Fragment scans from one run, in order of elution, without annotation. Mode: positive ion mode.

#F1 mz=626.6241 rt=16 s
abundant [>20%]: 623.033, 624.036. less abundant [5-20%]: 180.908, 244.873, 478.985, 541.009, 542.011, 559.022, 625.037. low abundance [<5%]: 260.028, 280.846, 296.814, 298.816, 302.829, 318.805, 380.803, 402.790, 438.765, 456.991, 476.994, 540.007, 622.027.

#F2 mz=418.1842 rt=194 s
abundant [>20%]: 180.138, 181.141, 198.150, 334.142, 352.153. less abundant [5-20%]: 199.152, 243.158, 254.175, 278.118, 296.127, 335.145, 353.155. low abundance [<5%]: 129.057, 137.105, 152.144, 229.145, 279.102.

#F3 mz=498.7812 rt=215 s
abundant [>20%]: 89.061, 133.086, 393.213, 476.246.

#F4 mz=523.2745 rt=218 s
abundant [>20%]: 520.265, 520.765, 521.265, 523.271. less abundant [5-20%]: 133.087, 217.107, 261.133, 305.160, 349.187, 393.211, 437.231, 498.255, 521.770.

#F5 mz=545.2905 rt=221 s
abundant [>20%]: 542.272, 542.779, 545.286. less abundant [5-20%]: 89.060, 133.086, 337.109, 393.213, 437.239, 543.280. low abundance [<5%]: 87.043, 199.096, 233.078, 261.132, 267.058, 285.063, 305.159, 338.112, 349.189, 394.213, 481.258, 520.260, 543.787.

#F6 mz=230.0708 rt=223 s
abundant [>20%]: 105.034, 149.061, 179.002, 197.013, 215.024. less abundant [5-20%]: 95.050, 106.037, 150.063, 160.992. low abundance [<5%]: 56.969, 163.029, 181.037, 198.017, 216.029, 217.023.

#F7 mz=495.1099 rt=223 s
abundant [>20%]: 197.013, 215.024, 267.055, 285.066, 303.031. less abundant [5-20%]: 160.991, 179.003, 249.044, 268.056, 285.024, 286.070, 304.036, 305.026. low abundance [<5%]: 163.030, 181.041, 216.026, 233.035, 241.042, 287.017, 459.139.

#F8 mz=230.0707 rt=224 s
abundant [>20%]: 105.034, 149.061, 197.013, 215.023. less abundant [5-20%]: 95.049, 106.035, 150.065, 160.992, 179.002.

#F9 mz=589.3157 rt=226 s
abundant [>20%]: 586.302, 586.805, 589.313. less abundant [5-20%]: 89.060, 133.085, 587.308. low abundance [<5%]: 111.041, 177.113, 217.106, 243.119, 261.133, 287.151, 305.159, 349.185, 393.210, 394.209, 437.238, 481.262, 564.292, 564.794, 565.293, 587.809.

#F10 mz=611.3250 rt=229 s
abundant [>20%]: 608.317, 608.817, 611.325. less abundant [5-20%]: 133.086, 393.212, 437.237, 609.323. low abundance [<5%]: 89.060, 134.090, 177.112, 195.123, 217.106, 243.122, 261.134, 305.160, 331.175, 349.184, 438.241, 481.261, 482.267, 525.286, 586.304.

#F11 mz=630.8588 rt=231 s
abundant [>20%]: 89.061, 133.088, 177.113, 217.107, 261.131, 305.160, 349.185, 393.210, 437.237, 481.266. less abundant [5-20%]: 87.042, 155.072, 195.124, 199.098, 243.126, 375.201, 394.220, 482.257, 525.288, 547.268, 565.291, 569.322.

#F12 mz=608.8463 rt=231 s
abundant [>20%]: 89.060, 133.086, 177.111. less abundant [5-20%]: 87.046, 95.050, 111.043, 113.061, 134.087, 137.063, 155.073, 195.124, 199.097, 221.143, 239.148, 243.123, 287.145, 331.180, 393.205, 419.223, 437.239, 525.284, 586.298.

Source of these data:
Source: Leptospira
MS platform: maXis
Study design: Three Leptospira strains were grown in two media, a minimal medium and a medium with vitamin B12, to compare their metabolite profiles. Blanks and standard mixes were run alongside the cultures.
Medium: minimal medium
Strain: Paris
Method: C18 LC-MS/MS positive mode, maXis
Data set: Leptospira-media-test
Repository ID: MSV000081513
